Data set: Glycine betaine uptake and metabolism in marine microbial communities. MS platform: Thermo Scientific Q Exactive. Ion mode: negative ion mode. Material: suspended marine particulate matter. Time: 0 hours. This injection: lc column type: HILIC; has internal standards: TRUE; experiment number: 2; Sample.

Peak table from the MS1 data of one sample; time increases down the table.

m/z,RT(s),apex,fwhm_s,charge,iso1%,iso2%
177.0775,597,1.6e5,20,-,-,-
121.0397,597,1.4e5,6,-,-,-
61.0170,598,4.7e5,9,-,-,-
182.0313,598,3.7e5,13,-,-,-
339.9048,598,1.3e5,8,-,-,-
73.0283,599,3.6e5,34,-,-,-
189.0024,599,1.6e5,7,-,-,-
256.2363,599,1.1e5,10,-,-,-
60.8695,600,6.4e5,8,-,-,-
335.0499,600,3.8e5,9,-,-,-
257.9392,600,3.0e5,12,-,-,-
112.9981,600,2.9e5,91,-,-,-
80.9156,600,1.8e5,24,-,-,-
74.0235,600,2.2e5,18,-,-,-
348.8698,600,2.0e5,31,-,-,-
214.0800,600,1.6e5,63,-,-,-
87.0188,600,1.4e5,16,-,-,-
121.0509,601,3.8e5,6,-,-,-
130.0401,601,3.7e5,13,-,-,-
131.0353,601,3.6e5,13,-,-,-
133.0510,601,2.7e5,16,-,-,-
138.0663,601,1.6e5,12,-,-,-
166.0535,602,6.1e5,52,-,-,-
157.1226,602,4.0e5,28,-,-,-
237.1244,602,1.8e5,106,-,-,-
89.0232,602,1.7e5,6,-,-,-
293.1761,602,1.3e5,18,-,-,-
145.0510,603,7.3e5,6,-,-,-
148.0507,603,3.9e5,7,-,-,-
198.0780,603,1.7e5,13,-,-,-
124.0506,603,1.7e5,10,-,-,-
96.0080,603,1.4e5,16,-,-,-
205.1594,605,2.2e5,56,-,-,-
85.0283,605,1.8e5,35,-,-,-
95.9790,605,1.1e5,14,-,-,-
116.9334,605,1.1e5,9,-,-,-
210.0591,606,1.6e5,44,-,-,-
128.0343,606,9.4e4,16,-,-,-
129.0183,607,6.4e5,12,-,-,-
61.9985,607,2.0e5,5,-,-,-
87.0076,609,2.4e5,98,-,-,-
60.8695,610,7.1e5,20,-,-,-
71.0126,610,6.5e5,17,-,-,-
123.9010,610,4.2e5,38,-,-,-
61.0267,610,3.7e5,9,-,-,-
60.9571,611,2.8e5,20,-,-,-
188.9538,611,8.7e4,5,-,-,-
61.9987,611,2.0e5,9,-,-,-
203.0923,611,1.9e5,18,-,-,-
102.0549,611,1.5e5,17,-,-,-
162.9593,611,1.5e5,46,-,-,-
280.9056,611,1.3e5,14,-,-,-
60.9669,612,6.3e5,4,-,-,-
92.0494,612,1.8e5,56,-,-,-
61.0368,613,1.6e5,13,-,-,-
129.0547,613,1.1e5,21,-,-,-
167.0568,613,1.0e5,11,-,-,-
68.0130,617,2.3e5,9,-,-,-
227.9394,617,1.7e5,5,-,-,-
122.0349,618,2.4e5,6,-,-,-
114.0185,618,1.7e5,60,-,-,-
110.0348,618,1.4e5,12,-,-,-
97.0396,618,1.3e5,8,-,-,-
61.0268,619,3.3e5,15,-,-,-
115.0754,620,4.1e5,184,-,-,-
95.0240,620,2.1e5,5,-,-,-
249.9703,620,1.9e5,59,-,-,-
256.2363,620,1.4e5,8,-,-,-
102.0549,620,1.4e5,18,-,-,-
96.0080,620,9.1e4,8,-,-,-
173.0814,620,3.4e5,12,-,-,-
118.0400,620,3.4e5,7,-,-,-
227.9368,620,2.2e5,43,-,-,-
147.0667,620,1.7e5,13,-,-,-
189.0774,620,1.5e5,13,-,-,-
60.9667,621,6.7e5,8,-,-,-
61.0167,621,6.4e5,5,-,-,-
346.8721,621,1.7e5,39,-,-,-
283.2645,622,4.6e5,62,-,-,-
181.0712,622,2.1e5,16,-,-,-
61.0173,623,3.3e5,8,-,-,-
61.0045,623,3.1e5,10,-,-,-
157.0115,624,1.5e5,10,-,-,-
245.0432,625,3.3e5,11,-,-,-
172.9761,625,1.8e5,37,-,-,-
246.9300,626,2.1e5,45,-,-,-
116.9334,626,1.4e5,23,-,-,-
253.0931,629,4.1e5,16,-,-,-
348.8696,629,1.4e5,18,-,-,-
61.0269,630,3.7e5,16,-,-,-
114.9352,630,2.5e5,25,-,-,-
238.9485,630,2.2e5,29,-,-,-
101.0233,631,1.8e5,16,-,-,-
222.9146,631,1.5e5,49,-,-,-
280.9058,631,1.2e5,13,-,-,-
171.0668,633,5.5e5,4,-,-,-
157.0512,633,5.4e5,8,-,-,-
136.0507,633,5.2e5,8,-,-,-
120.0556,633,4.2e5,4,-,-,-
130.0401,633,3.7e5,7,-,-,-
118.0400,633,3.1e5,9,-,-,-
177.0775,633,2.3e5,10,-,-,-
134.0714,633,1.8e5,10,-,-,-
61.0166,635,6.5e5,13,-,-,-
140.9646,635,3.4e5,44,-,-,-
163.0618,637,4.7e5,8,-,-,-
186.0780,637,3.6e5,18,-,-,-
107.0433,637,3.3e5,8,-,-,-
145.0510,638,7.1e5,5,-,-,-
82.0398,638,5.4e5,4,-,-,-
124.0506,638,2.4e5,14,-,-,-
159.0667,638,2.4e5,28,-,-,-
60.9566,639,3.4e5,31,-,-,-
101.0596,639,3.3e5,54,-,-,-
129.0912,639,1.1e5,12,-,-,-
61.0174,642,2.8e5,11,-,-,-
126.0021,642,1.8e5,17,-,-,-
175.0613,643,2.3e5,21,-,-,-
213.0735,643,1.8e5,15,-,-,-
135.0289,643,1.3e5,9,-,-,-
164.0346,643,1.1e5,14,-,-,-
96.9763,644,4.6e5,21,-,-,-
173.9568,644,4.0e5,12,-,-,-
93.0334,644,3.4e5,133,-,-,-
134.9596,644,2.2e5,18,-,-,-
155.9461,644,2.0e5,10,-,-,-
227.9330,644,2.0e5,26,-,-,-
79.9561,644,1.6e5,8,-,-,-
117.0183,644,1.4e5,14,-,-,-
195.9054,644,1.3e5,7,-,-,-
95.9790,644,6.9e5,19,-,-,-
232.9246,644,4.0e5,12,-,-,-
174.9540,644,3.1e5,10,-,-,-
235.9537,644,1.2e5,12,-,-,-
208.9342,645,7.3e5,8,-,-,-
210.9313,645,2.8e5,12,-,-,-
174.0766,645,1.9e5,10,-,-,-
161.0450,645,1.5e5,17,-,-,-
150.0664,646,4.3e5,10,-,-,-
65.0134,646,3.0e5,15,-,-,-
122.0349,646,2.5e5,8,-,-,-
138.0663,646,1.8e5,17,-,-,-
88.0028,646,1.6e5,61,-,-,-
194.9054,647,5.6e5,19,-,-,-
346.8722,647,1.8e5,25,-,-,-
87.0188,647,1.3e5,16,-,-,-
116.9334,647,1.1e5,13,-,-,-
96.9837,647,1.0e5,22,-,-,-
72.0079,649,1.5e5,16,-,-,-
60.8695,650,5.5e5,6,-,-,-
78.9176,650,2.0e5,28,-,-,-
138.0188,650,1.7e5,45,-,-,-
215.0739,651,2.3e5,98,-,-,-
100.0028,651,1.4e5,16,-,-,-
222.9147,653,1.1e5,8,-,-,-
189.0770,654,2.2e5,28,-,-,-
61.9987,654,2.0e5,12,-,-,-
101.0233,654,1.7e5,143,-,-,-
162.0665,654,1.5e5,10,-,-,-
129.0911,654,1.4e5,13,-,-,-
61.0269,655,2.9e5,31,-,-,-
114.9351,656,1.9e5,7,-,-,-
117.9276,656,1.4e5,15,-,-,-
130.0401,657,2.8e5,20,-,-,-
125.8989,657,1.2e5,27,-,-,-
143.1068,658,2.5e5,79,-,-,-
156.9423,659,2.7e5,53,-,-,-
280.9056,659,2.4e5,8,-,-,-
102.0549,659,1.8e5,22,-,-,-
404.5592,659,1.8e5,11,-,-,-
147.0667,659,1.5e5,11,-,-,-
60.9778,660,1.7e5,10,-,-,-
171.1383,662,1.8e5,107,-,-,-
61.0093,662,1.5e5,8,-,-,-
284.2678,664,9.2e4,6,-,-,-
60.8695,665,7.4e5,9,-,-,-
293.1761,665,1.4e5,11,-,-,-
166.0220,667,4.7e5,15,-,-,-
210.0591,667,1.7e5,40,-,-,-
206.9521,667,1.2e5,6,-,-,-
157.0512,668,6.3e5,5,-,-,-
121.0509,668,6.3e5,5,-,-,-
120.0557,668,6.0e5,4,-,-,-
171.0669,668,5.4e5,10,-,-,-
148.0507,668,5.3e5,4,-,-,-
131.0353,668,5.2e5,8,-,-,-
118.0400,668,5.1e5,6,-,-,-
134.0351,668,5.0e5,8,-,-,-
159.0662,668,4.3e5,7,-,-,-
92.0242,668,4.3e5,6,-,-,-
133.0510,668,3.6e5,7,-,-,-
60.9568,668,3.4e5,21,-,-,-
84.0079,668,2.8e5,28,-,-,-
147.0667,668,2.4e5,7,-,-,-
162.0665,668,2.3e5,7,-,-,-
149.0459,668,2.2e5,8,-,-,-
187.0615,668,2.1e5,30,-,-,-
110.0349,668,2.1e5,20,-,-,-
138.0664,668,2.0e5,6,-,-,-
172.0623,668,1.4e5,8,-,-,-
125.0347,668,1.1e5,6,-,-,-
214.0808,669,2.5e5,5,-,-,-
92.0495,670,1.3e5,14,-,-,-
117.0184,670,1.0e5,10,-,-,-
116.9275,671,5.9e5,91,-,-,-
348.8696,671,1.3e5,15,-,-,-
61.0036,672,2.4e5,5,-,-,-
227.9325,673,2.1e5,13,-,-,-
222.9147,673,1.9e5,14,-,-,-
88.0392,673,1.6e5,16,-,-,-
188.9538,673,1.2e5,29,-,-,-
91.0581,675,4.9e5,14,-,-,-
114.9352,675,2.4e5,29,-,-,-
214.9335,675,1.6e5,39,-,-,-
60.9790,677,2.8e5,36,-,-,-
72.0079,677,1.4e5,10,-,-,-
116.9333,677,1.2e5,9,-,-,-
136.0507,679,5.7e5,5,-,-,-
82.0286,679,4.5e5,5,-,-,-
122.0349,679,4.2e5,7,-,-,-
163.0618,679,4.2e5,7,-,-,-
111.0553,679,3.2e5,7,-,-,-
61.0099,679,1.6e5,18,-,-,-
102.0550,679,1.2e5,9,-,-,-
92.0242,680,6.3e5,4,-,-,-
155.0584,680,6.0e5,20,-,-,-
121.0509,680,3.9e5,5,-,-,-
81.0446,680,3.7e5,4,-,-,-
110.0348,680,3.2e5,6,-,-,-
198.0781,680,2.0e5,9,-,-,-
267.0723,681,2.1e5,11,-,-,-
105.9348,683,1.7e5,7,-,-,-
61.0270,684,3.1e5,11,-,-,-
60.9733,685,1.7e5,7,-,-,-
243.0990,685,1.3e5,6,-,-,-
92.0242,686,6.9e5,8,-,-,-
148.0508,686,6.2e5,6,-,-,-
120.0556,686,5.5e5,6,-,-,-
134.0350,686,5.5e5,4,-,-,-
82.0287,686,5.5e5,4,-,-,-
130.0400,686,5.0e5,5,-,-,-
105.0447,686,4.8e5,5,-,-,-
186.0780,686,4.4e5,11,-,-,-
118.0400,686,4.2e5,6,-,-,-
122.0349,686,4.2e5,6,-,-,-
147.0667,686,3.5e5,7,-,-,-
162.0666,686,2.8e5,4,-,-,-
177.0775,686,2.3e5,11,-,-,-
173.0458,686,2.0e5,8,-,-,-
97.0396,686,2.0e5,18,-,-,-
172.0622,686,1.8e5,14,-,-,-
92.0495,686,1.4e5,5,-,-,-
180.9575,687,4.4e5,57,-,-,-
88.0028,687,1.4e5,44,-,-,-
140.9646,688,3.5e5,57,-,-,-
87.0189,688,1.5e5,24,-,-,-
100.0029,689,1.2e5,7,-,-,-
96.0080,690,8.9e4,17,-,-,-
61.0164,691,6.4e5,4,-,-,-
246.9300,692,2.3e5,59,-,-,-
124.0506,693,2.4e5,7,-,-,-
145.0610,696,5.5e5,11,-,-,-
222.9147,696,1.7e5,30,-,-,-
135.9441,696,1.5e5,26,-,-,-
272.9245,696,1.3e5,13,-,-,-
122.9664,696,1.0e5,14,-,-,-
78.9177,697,1.5e5,31,-,-,-
85.0283,697,1.4e5,10,-,-,-
61.0168,698,7.2e5,5,-,-,-
129.0911,698,1.5e5,42,-,-,-
133.9841,698,1.4e5,6,-,-,-
129.0548,699,1.0e5,9,-,-,-
318.0964,700,1.4e5,9,-,-,-
181.0137,700,1.3e5,13,-,-,-
61.0270,701,3.6e5,38,-,-,-
148.0507,702,6.3e5,5,-,-,-
68.0130,702,6.3e5,4,-,-,-
136.0507,702,6.1e5,4,-,-,-
82.0399,702,6.0e5,4,-,-,-
131.0353,702,5.7e5,5,-,-,-
121.0508,702,4.4e5,4,-,-,-
95.0240,702,3.9e5,5,-,-,-
124.0506,702,3.3e5,16,-,-,-
202.0730,702,1.6e5,12,-,-,-
172.9761,704,2.7e5,27,-,-,-
256.9465,704,9.3e4,8,-,-,-
227.9377,705,1.3e5,7,-,-,-
199.1699,705,1.1e5,11,-,-,-
61.0368,706,1.9e5,11,-,-,-
210.0591,706,1.4e5,28,-,-,-
60.9667,707,6.9e5,5,-,-,-
60.9567,707,3.8e5,41,-,-,-
87.0188,707,1.7e5,28,-,-,-
117.0182,708,1.7e5,39,-,-,-
171.1384,708,2.1e5,11,-,-,-
138.0187,708,2.0e5,21,-,-,-
171.0668,710,4.9e5,9,-,-,-
150.0665,710,4.1e5,4,-,-,-
175.0618,710,3.9e5,8,-,-,-
107.0240,710,2.9e5,21,-,-,-
177.0775,710,2.6e5,20,-,-,-
189.0774,710,2.3e5,19,-,-,-
138.0663,710,2.0e5,14,-,-,-
346.0561,711,1.5e5,14,-,-,-
65.0134,712,5.1e5,7,-,-,-
114.9352,712,2.6e5,118,-,-,-
375.1315,712,2.6e5,13,-,-,-
352.1462,713,5.5e5,12,-,-,-
416.1454,713,4.5e5,12,-,-,-
227.9333,714,2.5e5,39,-,-,-
389.1261,714,1.9e5,10,-,-,-
341.1092,715,4.1e5,13,-,-,-
375.1190,715,2.2e5,9,-,-,-
114.0186,715,1.6e5,7,-,-,-
125.8989,716,1.8e5,34,-,-,-
139.0315,716,1.3e5,10,-,-,-
60.8695,717,6.0e5,10,-,-,-
227.9361,717,2.3e5,4,-,-,-
90.0086,717,2.1e5,8,-,-,-
172.0623,717,1.7e5,14,-,-,-
74.0235,719,2.6e5,47,-,-,-
61.0039,719,2.3e5,10,-,-,-
60.9474,720,4.9e5,33,-,-,-
61.0358,720,3.6e5,81,-,-,-
60.9571,720,2.9e5,5,-,-,-
61.0099,720,1.8e5,11,-,-,-
112.9845,721,2.1e5,81,-,-,-
317.0550,722,6.1e5,10,-,-,-
61.0048,722,2.5e5,12,-,-,-
186.0253,723,3.1e5,14,-,-,-
61.0168,723,6.7e5,5,-,-,-
105.9348,723,1.3e5,28,-,-,-
128.0343,724,6.7e5,11,-,-,-
168.0272,724,4.7e5,13,-,-,-
102.0549,725,5.8e5,10,-,-,-
161.0449,726,2.9e5,11,-,-,-
226.0182,726,2.2e5,16,-,-,-
135.9441,729,8.7e4,8,-,-,-
120.0557,730,5.9e5,4,-,-,-
131.0349,730,4.3e5,5,-,-,-
159.0668,731,4.1e5,7,-,-,-
118.0400,731,3.9e5,9,-,-,-
177.0775,731,2.1e5,24,-,-,-
112.9981,731,2.0e5,28,-,-,-
187.0619,731,1.7e5,26,-,-,-
89.0232,731,1.3e5,12,-,-,-
214.9331,731,1.0e5,7,-,-,-
61.0034,733,5.0e5,6,-,-,-
82.0286,734,4.4e5,5,-,-,-
138.0663,734,2.1e5,9,-,-,-
214.0484,734,1.5e5,9,-,-,-
202.0732,734,1.0e5,9,-,-,-
132.0292,735,3.1e5,14,-,-,-
227.9358,735,2.2e5,8,-,-,-
92.0494,735,2.1e5,26,-,-,-
96.0080,735,1.0e5,9,-,-,-
60.9666,736,6.5e5,8,-,-,-
75.9934,736,2.6e5,218,-,-,-
117.0181,737,3.5e5,4,-,-,-
215.0739,737,2.1e5,24,-,-,-
115.0389,739,2.2e5,9,-,-,-
213.0736,740,1.6e5,10,-,-,-
87.0188,740,1.5e5,25,-,-,-
171.1384,740,1.3e5,33,-,-,-
102.0549,740,1.2e5,5,-,-,-
125.8989,740,8.6e4,6,-,-,-
210.0591,741,2.0e5,46,-,-,-
77.0534,742,2.8e5,11,-,-,-
60.9789,742,2.4e5,36,-,-,-
78.9176,742,1.6e5,13,-,-,-
133.0510,743,3.2e5,25,-,-,-
188.9539,743,1.6e5,24,-,-,-
172.0622,743,1.5e5,9,-,-,-
61.9983,744,2.0e5,12,-,-,-
192.9975,744,1.2e5,10,-,-,-
171.0153,745,6.6e5,12,-,-,-
145.0132,745,1.8e5,9,-,-,-
147.0290,746,4.8e5,15,-,-,-
189.0775,746,1.9e5,23,-,-,-
85.0283,746,1.6e5,23,-,-,-
72.0079,746,1.5e5,20,-,-,-
137.0347,746,9.7e4,15,-,-,-
61.0267,747,2.9e5,21,-,-,-
80.9156,747,1.8e5,27,-,-,-
227.9346,748,2.2e5,7,-,-,-
185.0826,748,1.4e5,9,-,-,-
216.0889,748,1.3e5,6,-,-,-
60.9671,750,3.2e5,7,-,-,-
125.0346,750,1.5e5,10,-,-,-
272.9244,750,1.3e5,25,-,-,-
60.9578,752,2.6e5,7,-,-,-
265.9101,752,1.6e5,17,-,-,-
162.9593,753,1.3e5,19,-,-,-
140.9646,754,3.6e5,69,-,-,-
206.9521,754,1.5e5,18,-,-,-
256.9112,755,2.0e5,13,-,-,-
304.9205,755,1.3e5,8,-,-,-
181.0137,756,2.2e5,10,-,-,-
214.9334,756,1.6e5,10,-,-,-
105.9348,756,1.6e5,12,-,-,-
